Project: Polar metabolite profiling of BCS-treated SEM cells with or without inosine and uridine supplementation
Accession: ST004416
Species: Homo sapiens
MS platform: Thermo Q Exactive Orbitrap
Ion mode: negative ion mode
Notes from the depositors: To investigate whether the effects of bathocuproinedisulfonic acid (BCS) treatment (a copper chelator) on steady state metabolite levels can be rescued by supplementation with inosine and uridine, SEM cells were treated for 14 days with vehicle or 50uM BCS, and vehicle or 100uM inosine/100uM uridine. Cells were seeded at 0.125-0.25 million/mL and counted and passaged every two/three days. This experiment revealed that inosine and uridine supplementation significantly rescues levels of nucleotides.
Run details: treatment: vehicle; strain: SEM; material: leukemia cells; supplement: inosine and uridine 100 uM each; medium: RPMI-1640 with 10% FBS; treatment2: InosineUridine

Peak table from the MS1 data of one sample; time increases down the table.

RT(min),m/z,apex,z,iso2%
14.69,317.015,2.0e4,-,-
14.71,314.006,2.9e4,-,-
14.71,175.020,2.8e4,-,-
14.71,274.880,2.3e4,-,-
14.73,80.965,7.1e5,-,-
14.73,275.041,5.0e4,-,-
14.73,151.995,2.5e4,-,-
14.73,168.083,2.4e4,-,-
14.73,228.161,2.3e4,-,-
14.73,241.036,2.2e4,-,-
14.73,572.001,2.1e4,-,-
14.73,337.898,2.0e4,-,-
14.75,254.982,6.2e5,1,6
14.75,230.980,6.4e4,-,-
14.75,238.892,3.6e4,-,-
14.75,504.929,2.1e4,-,-
14.77,96.960,6.5e5,-,-
14.77,325.014,2.7e4,-,-
14.77,139.011,2.6e4,-,-
14.79,197.978,2.6e4,-,-
14.81,369.003,8.3e4,-,-
14.81,175.018,5.1e4,-,-
14.81,231.973,4.2e4,-,-
14.81,221.082,3.0e4,-,-
14.81,305.015,2.7e4,-,-
14.81,102.020,2.4e4,-,-
14.81,287.041,2.1e4,-,-
14.83,358.881,3.7e4,-,-
14.83,199.098,2.6e4,-,-
14.83,189.041,2.2e4,-,-
14.83,166.045,1.9e4,-,-
14.83,179.011,1.9e4,-,-
14.85,155.990,3.8e4,-,-
14.85,134.917,2.5e4,-,-
14.85,260.918,2.4e4,-,-
14.85,298.987,2.4e4,-,-
14.87,379.052,2.8e4,-,-
14.87,134.975,2.6e4,-,-
14.87,293.997,2.5e4,-,-
14.89,242.961,2.9e4,-,-
14.89,121.001,2.7e4,-,-
14.89,390.031,2.6e4,-,-
14.89,241.029,2.5e4,-,-
14.89,375.038,2.0e4,-,-
14.91,108.023,1.9e4,-,-
14.93,80.965,7.6e5,-,-
14.93,479.068,4.5e4,-,-
14.93,217.977,3.0e4,-,-
14.93,92.027,2.9e4,-,-
14.93,94.977,2.7e4,-,-
14.93,233.031,2.7e4,-,-
14.93,183.972,2.5e4,-,-
14.93,401.036,2.4e4,-,-
14.93,260.929,2.2e4,-,-
14.95,112.989,2.2e5,-,-
14.95,203.021,2.9e4,-,-
14.95,77.970,2.5e4,-,-
14.95,250.145,2.3e4,-,-
14.95,139.053,2.2e4,-,-
14.95,171.001,1.9e4,-,-
14.95,410.745,1.8e4,-,-
14.97,378.988,2.5e5,1,-
14.97,427.958,4.3e4,-,-
14.97,494.890,3.3e4,-,-
14.97,226.182,3.1e4,-,-
14.97,103.041,2.5e4,-,-
14.97,114.936,2.4e4,-,-
14.97,339.057,2.2e4,-,-
14.97,194.988,2.0e4,-,-
14.97,228.161,2.0e4,-,-
14.99,207.013,2.5e4,-,-
14.99,169.026,2.2e4,-,-
14.99,243.180,1.9e4,-,-
15.01,129.021,1.0e6,-,-
15.01,322.980,2.0e5,1,-
15.01,212.974,1.7e5,-,-
15.01,220.937,6.5e4,-,-
15.01,433.945,1.9e4,-,-
15.01,428.951,1.9e4,-,-
15.03,413.958,2.9e5,1,-
15.03,257.925,6.0e4,-,-
15.03,218.945,4.4e4,-,-
15.03,153.994,3.5e4,-,-
15.03,151.995,2.8e4,-,-
15.03,198.987,2.3e4,-,-
15.03,123.021,2.3e4,-,-
15.05,410.983,1.2e5,-,-
15.05,157.015,6.6e4,-,-
15.05,197.959,5.0e4,-,-
15.05,411.179,3.6e4,-,-
15.05,511.887,2.4e4,-,-
15.05,166.052,2.2e4,-,-
15.05,174.964,1.9e4,-,-
15.07,410.736,4.7e4,-,-
15.07,292.982,4.3e4,-,-
15.07,336.327,2.8e4,-,-
15.07,158.128,2.5e4,-,-
15.09,167.977,1.4e5,-,-
15.09,432.942,1.2e5,-,-
15.09,508.927,4.9e4,-,-
15.09,414.951,4.8e4,-,-
15.09,153.993,4.0e4,-,-
15.09,216.993,2.5e4,-,-
15.09,215.014,2.1e4,-,-
15.09,335.902,2.0e4,-,-
15.09,327.180,1.8e4,-,-
15.11,510.886,7.3e4,-,-
15.11,822.931,5.6e4,-,-
15.11,102.742,4.5e4,-,-
15.11,488.937,4.2e4,-,-
15.11,324.976,2.2e4,-,-
15.11,400.853,2.1e4,-,-
15.13,454.923,4.1e4,-,-
15.13,275.979,3.7e4,-,-
15.13,426.021,2.8e4,-,-
15.13,269.212,2.7e4,-,-
15.13,211.967,2.7e4,-,-
15.13,269.131,2.5e4,-,-
15.13,219.042,2.5e4,-,-
15.13,139.010,2.2e4,-,-
15.15,281.249,3.1e4,-,-
15.15,185.156,3.0e4,-,-
15.15,213.977,2.6e4,-,-
15.15,83.025,2.5e4,-,-
15.15,277.056,2.4e4,-,-
15.15,213.187,2.3e4,-,-
15.15,204.031,2.2e4,-,-
15.15,198.000,2.1e4,-,-
15.17,806.935,5.0e4,-,-
15.17,156.956,3.1e4,-,-
15.17,355.042,2.9e4,-,-
15.17,130.089,2.5e4,-,-
15.17,126.906,2.3e4,-,-
15.17,168.980,2.0e4,-,-
15.19,80.965,7.3e5,-,-
15.19,228.999,9.5e4,-,-
15.19,533.059,3.4e4,-,-
15.19,410.745,2.3e4,-,-
15.21,130.052,2.5e4,-,-
15.21,456.939,2.4e4,-,-
15.23,157.015,5.3e4,-,-
15.23,170.981,2.9e4,-,-
15.23,164.985,2.6e4,-,-
15.23,225.005,2.4e4,-,-
15.23,118.024,2.4e4,-,-
15.23,154.986,2.3e4,-,-
15.28,268.046,5.8e4,-,-
15.28,233.030,2.8e4,-,-
15.28,309.916,2.8e4,-,-
15.28,173.046,2.6e4,-,-
15.28,487.200,2.6e4,-,-
15.28,166.045,2.3e4,-,-
15.28,108.046,2.2e4,-,-
15.30,258.921,1.8e5,-,-
15.30,134.917,2.5e4,-,-
15.30,216.993,2.2e4,-,-
15.30,333.047,2.0e4,-,-
15.32,207.016,5.5e4,-,-
15.32,135.047,2.8e4,-,-
15.34,129.021,1.1e6,-,-
15.34,112.990,2.1e5,-,-
15.34,335.008,1.7e5,1,-
15.34,175.034,5.3e4,-,-
15.34,108.005,3.3e4,-,-
15.34,226.182,2.8e4,-,-
15.34,330.980,2.4e4,-,-
15.34,235.122,2.4e4,-,-
15.34,127.053,2.1e4,-,-
15.34,293.997,2.1e4,-,-
15.34,317.015,1.9e4,-,-
15.36,80.965,7.2e5,-,-
15.36,336.898,7.6e4,-,-
15.36,280.903,4.3e4,-,-
15.36,174.938,2.7e4,-,-
15.36,365.009,2.7e4,-,-
15.36,237.004,2.6e4,-,-
15.36,227.998,2.2e4,-,-
15.36,233.925,2.0e4,-,-
15.38,271.987,2.5e5,1,-
15.38,157.015,5.2e4,-,-
15.38,276.932,3.6e4,-,-
15.38,197.978,2.9e4,-,-
15.38,216.052,2.2e4,-,-
15.38,338.989,2.2e4,-,-
15.38,229.995,2.1e4,-,-
15.38,143.036,2.1e4,-,-
15.40,141.003,1.5e5,-,-
15.40,365.994,6.7e4,-,-
15.40,446.943,3.6e4,-,-
15.40,94.996,2.2e4,-,-
15.40,213.187,2.1e4,-,-
15.40,177.093,1.9e4,-,-
15.40,219.940,1.8e4,-,-
15.42,96.960,6.0e5,-,-
15.44,138.003,6.7e4,-,-
15.44,108.023,2.2e4,-,-
15.44,335.902,2.2e4,-,-
15.46,184.992,5.4e4,-,-
15.46,389.047,3.0e4,-,-
15.46,77.970,2.2e4,-,-
15.48,444.965,4.8e4,-,-
15.48,549.932,2.7e4,-,-
15.48,174.910,2.1e4,-,-
15.48,175.088,2.0e4,-,-
15.50,80.965,6.7e5,-,-
15.50,444.948,2.5e5,1,-
15.50,245.954,8.6e4,-,-
15.50,297.917,2.7e4,-,-
15.50,171.000,2.4e4,-,-
15.50,99.045,1.9e4,-,-
15.52,127.041,2.6e4,-,-
15.52,174.963,2.5e4,-,-
15.52,485.134,2.4e4,-,-
15.52,150.003,2.3e4,-,-
15.52,126.906,2.1e4,-,-
15.52,543.952,2.0e4,-,-
15.52,123.058,1.9e4,-,-
15.54,156.945,2.7e4,-,-
15.54,128.008,2.7e4,-,-
15.54,167.019,2.1e4,-,-
15.54,269.212,2.0e4,-,-
15.58,96.960,6.3e5,-,-
15.58,359.026,5.5e4,-,-
15.58,371.975,3.4e4,-,-
15.58,339.057,2.9e4,-,-
15.58,484.879,1.9e4,-,-
15.60,801.942,2.2e4,-,-
15.62,207.015,1.3e5,-,-
15.62,184.962,3.5e4,-,-
15.62,408.003,3.1e4,-,-
15.62,426.022,2.7e4,-,-
15.62,398.967,2.5e4,-,-
15.62,127.078,2.3e4,-,-
15.62,166.045,2.3e4,-,-
15.62,183.114,2.3e4,-,-
15.62,143.036,2.2e4,-,-
15.62,259.046,1.9e4,-,-
15.64,129.021,1.2e6,-,-
15.64,247.987,6.2e4,-,-
15.64,328.031,3.7e4,-,-
15.64,185.970,2.6e4,-,-
15.64,401.036,2.1e4,-,-
15.64,288.975,2.0e4,-,-
15.64,130.089,2.0e4,-,-
15.66,80.965,6.9e5,-,-
15.66,389.475,1.8e5,2,-
15.66,216.993,2.8e4,-,-
15.66,183.000,2.3e4,-,-
15.66,380.863,2.2e4,-,-
15.66,197.997,2.1e4,-,-
15.68,779.962,1.5e5,1,28
15.68,586.993,2.7e4,-,-
15.68,187.062,2.5e4,-,-
15.68,229.995,2.3e4,-,-
15.68,338.989,2.0e4,-,-
15.70,570.998,2.0e5,1,-
15.70,207.016,1.9e5,-,-
15.70,277.943,1.7e5,-,-
15.70,288.950,9.1e4,-,-
15.70,394.938,9.1e4,-,-
15.70,175.018,9.0e4,-,-
15.70,790.941,8.6e4,-,-
15.70,351.057,7.1e4,-,-
15.70,337.042,5.4e4,-,-
15.70,487.200,3.7e4,-,-
15.70,395.000,3.7e4,-,-
15.70,287.953,3.0e4,-,-
15.70,274.950,3.0e4,-,-
15.70,94.977,2.9e4,-,-
15.70,395.172,2.8e4,-,-
15.70,217.977,2.8e4,-,-
15.70,352.014,2.4e4,-,-
15.70,137.045,1.8e4,-,-
15.74,394.944,6.1e4,-,-
15.74,390.474,4.8e4,-,-
15.74,124.989,2.8e4,-,-
15.74,336.327,2.1e4,-,-
15.74,209.977,1.9e4,-,-
15.74,234.933,1.8e4,-,-
15.76,341.109,2.9e4,-,-
15.76,151.052,2.6e4,-,-
15.76,301.020,2.2e4,-,-
15.78,239.140,2.6e4,-,-
15.78,360.888,2.2e4,-,-
15.78,210.034,1.9e4,-,-
15.80,330.980,3.3e4,-,-
15.80,121.001,3.1e4,-,-
15.80,283.961,2.6e4,-,-
15.80,165.032,2.5e4,-,-
15.80,217.036,2.5e4,-,-
15.80,288.975,2.4e4,-,-
15.80,334.998,2.2e4,-,-
15.80,242.905,1.9e4,-,-
15.80,94.996,1.9e4,-,-
15.82,501.216,3.0e4,-,-
15.82,309.985,2.5e4,-,-
15.82,213.187,2.2e4,-,-
15.82,163.053,2.2e4,-,-
15.82,287.004,2.1e4,-,-
15.84,129.021,1.2e6,-,-
15.84,363.977,3.3e5,1,-
15.84,157.015,5.6e4,-,-
15.84,350.861,4.2e4,-,-
15.84,485.134,2.9e4,-,-
15.84,394.758,2.6e4,-,-
15.86,99.009,4.8e5,-,-
15.86,132.869,1.2e5,-,-
15.86,175.034,5.4e4,-,-
15.86,353.975,2.7e4,-,-
15.86,607.938,2.5e4,-,-
15.86,338.974,2.4e4,-,-
15.86,139.010,2.1e4,-,-
15.86,178.935,1.9e4,-,-
15.88,96.960,5.8e5,-,-
15.88,405.031,8.1e4,-,-
15.88,175.020,3.2e4,-,-
15.88,269.212,2.2e4,-,-
15.88,366.927,2.2e4,-,-
15.90,80.965,6.8e5,-,-
15.90,428.933,3.0e4,-,-
15.90,156.956,2.6e4,-,-
15.92,173.047,3.4e4,-,-
15.92,108.005,2.6e4,-,-
15.94,170.834,3.0e4,-,-
15.94,394.930,2.9e4,-,-
15.94,329.925,2.9e4,-,-
15.94,250.145,2.0e4,-,-
15.94,151.995,2.0e4,-,-
15.96,381.988,4.6e5,1,5
15.96,468.959,2.5e4,-,-
15.96,450.948,2.4e4,-,-
15.98,124.005,3.6e4,-,-
15.98,550.919,3.0e4,-,-
15.98,337.998,2.6e4,-,-
15.98,260.918,2.5e4,-,-
15.98,414.845,2.5e4,-,-
15.98,176.943,2.4e4,-,-
15.98,233.031,2.3e4,-,-
15.98,163.016,2.2e4,-,-
16.00,492.864,3.5e4,-,-
16.00,513.164,2.5e4,-,-
16.00,391.982,2.1e4,-,-
16.00,130.089,2.0e4,-,-
16.00,244.987,2.0e4,-,-
16.02,430.864,3.1e4,-,-
16.02,206.031,3.0e4,-,-
16.02,289.029,1.9e4,-,-
16.04,96.960,5.7e5,-,-
16.04,265.148,4.1e4,-,-
16.04,259.921,3.8e4,-,-
16.04,123.021,2.5e4,-,-
16.04,169.099,2.3e4,-,-
16.04,484.879,2.2e4,-,-
16.07,253.002,3.8e4,-,-
16.07,184.026,2.0e4,-,-
16.07,158.128,2.0e4,-,-
16.09,334.896,2.6e4,-,-
16.09,607.938,2.4e4,-,-
16.09,198.987,2.2e4,-,-
16.09,532.062,2.0e4,-,-
16.11,166.045,2.3e4,-,-
16.11,139.010,2.1e4,-,-
16.11,494.861,2.1e4,-,-
16.11,521.983,2.0e4,-,-
16.13,199.026,2.7e4,-,-
16.13,242.905,2.0e4,-,-
16.15,130.052,2.4e4,-,-
16.15,135.047,2.4e4,-,-
16.15,196.980,2.4e4,-,-
16.15,337.898,2.2e4,-,-
16.15,426.022,2.2e4,-,-
16.17,129.021,1.2e6,-,-
16.17,80.965,6.5e5,-,-
16.17,533.059,7.9e4,-,-
16.17,100.012,3.1e4,-,-
16.17,427.958,2.9e4,-,-
16.17,398.967,2.9e4,-,-
16.17,235.122,2.8e4,-,-
16.17,222.983,2.6e4,-,-
16.17,150.003,2.1e4,-,-
16.19,172.959,7.6e5,-,-
16.19,126.987,2.0e4,-,-
16.21,442.962,5.0e4,-,-
16.21,314.006,2.9e4,-,-
16.21,277.056,2.6e4,-,-
16.21,288.975,2.4e4,-,-
16.21,295.885,2.3e4,-,-
16.21,169.027,2.2e4,-,-
16.21,383.968,2.2e4,-,-
16.23,261.966,1.3e5,-,-
16.23,155.011,2.3e4,-,-
16.25,407.902,4.0e4,-,-
16.25,312.894,3.7e4,-,-
16.25,499.149,3.2e4,-,-
16.25,383.047,2.8e4,-,-
16.25,121.001,2.6e4,-,-
16.25,154.986,2.0e4,-,-
16.27,173.047,2.5e4,-,-
16.27,289.029,2.1e4,-,-
16.27,216.993,1.9e4,-,-
